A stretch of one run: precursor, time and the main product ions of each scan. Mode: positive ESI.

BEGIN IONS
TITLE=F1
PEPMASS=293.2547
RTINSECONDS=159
97.9957 9
120.0835 7
123.0493 7
132.0450 12
138.0656 8
140.1058 12
142.1226 9
158.1189 8
160.1336 100
161.1349 25
166.0851 11
185.0191 9
186.9701 9
210.1074 7
256.0944 8
264.7924 9
273.2167 19
291.2230 9
END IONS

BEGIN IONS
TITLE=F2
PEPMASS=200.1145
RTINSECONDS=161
93.0548 20
105.0329 19
117.0461 25
122.0801 20
123.0404 25
141.1356 20
146.0588 23
155.9497 25
156.9588 37
157.0872 20
158.0087 30
158.0600 24
159.0651 42
160.0385 25
170.0967 21
172.0746 21
184.0757 100
185.0815 20
END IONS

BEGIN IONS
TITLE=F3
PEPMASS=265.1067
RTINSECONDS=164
136.1065 22
141.0506 22
142.1231 21
143.0901 29
146.0349 35
146.0550 22
155.0800 19
163.0148 30
164.0911 20
175.9215 21
186.0435 26
189.0899 21
206.0851 100
207.0892 34
236.0856 33
247.0851 29
254.0163 22
263.1152 89
END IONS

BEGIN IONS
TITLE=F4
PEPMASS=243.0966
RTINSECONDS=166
75.9884 27
99.9812 29
109.0987 26
145.0754 23
149.1359 30
154.9550 25
157.9738 23
159.0710 42
172.0863 53
183.0999 23
191.0291 24
198.0667 100
199.0861 23
207.0309 23
216.0748 31
222.0249 26
228.1319 25
241.0701 23
END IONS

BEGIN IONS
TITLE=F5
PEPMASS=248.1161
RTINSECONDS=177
116.0515 27
124.0310 29
144.0493 27
156.0025 32
159.0655 100
161.1301 29
162.0548 34
162.9257 29
180.8024 34
183.0701 30
184.1998 29
191.0812 32
207.0995 30
211.0812 27
230.0470 29
234.0869 31
244.2063 28
246.0890 42
END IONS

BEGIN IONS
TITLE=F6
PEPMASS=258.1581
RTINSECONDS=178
48.0060 27
102.0508 28
105.0349 26
145.1249 28
146.0612 29
159.0682 38
160.0748 100
160.8374 26
175.0612 60
197.0374 27
197.0755 29
212.0710 26
226.8385 26
228.1108 26
233.9960 29
250.0615 25
256.1335 69
256.2598 29
END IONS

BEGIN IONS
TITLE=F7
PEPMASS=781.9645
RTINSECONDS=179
523.7975 43
536.2472 42
537.3259 57
544.7814 44
611.8116 89
612.3231 47
672.3826 44
677.3496 43
707.3032 50
708.8915 42
715.8746 45
741.9204 43
758.9307 44
759.4066 100
759.9218 43
767.4368 87
772.4125 43
772.9298 73
END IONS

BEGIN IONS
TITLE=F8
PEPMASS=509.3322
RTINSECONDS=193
264.1345 11
266.1512 100
267.1538 25
268.1671 4
END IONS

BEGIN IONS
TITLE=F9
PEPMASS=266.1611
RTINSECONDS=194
106.0570 39
135.1010 40
156.8705 32
159.0669 100
183.0703 30
191.1997 34
203.9934 30
237.1017 34
246.0851 41
249.1847 43
252.1647 45
264.1292 69
END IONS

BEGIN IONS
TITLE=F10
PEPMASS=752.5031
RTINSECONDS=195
266.1505 100
267.1518 16
284.1653 5
509.3130 39
510.3131 14
END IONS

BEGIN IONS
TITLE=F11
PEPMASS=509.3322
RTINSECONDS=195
181.1560 7
246.1777 11
250.1794 26
260.1686 9
261.1595 8
262.1691 7
264.1344 9
265.1390 7
266.1520 100
266.2027 9
267.1553 26
268.1312 7
268.1683 8
284.0376 8
284.1632 10
332.0875 7
357.2941 7
365.7414 8
END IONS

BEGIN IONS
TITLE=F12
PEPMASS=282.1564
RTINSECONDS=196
55.0857 48
172.0754 44
174.0571 55
181.0546 50
183.0740 85
184.0732 47
200.0699 45
205.9361 43
210.0863 98
217.0703 45
226.0961 49
237.1056 49
239.0911 55
240.0641 100
244.1674 79
258.0787 100
268.2648 68
268.3006 65
END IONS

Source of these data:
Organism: Pseudomonas
Instrument: maXis
Study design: Pseudomonas isolates from human cystic fibrosis lungs were cultured and extracted with ethyl acetate or methanol for metabolomics. Controls are solvent or medium blanks. The design compares extraction solvents across isolates.
Preparation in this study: Bacterial cultures extracted with ethyl acetate or methanol; LC-MS on a maXis qTOF.
Extract: methanol
Title: Pseudomonas Isolates HumanLung CF
MassIVE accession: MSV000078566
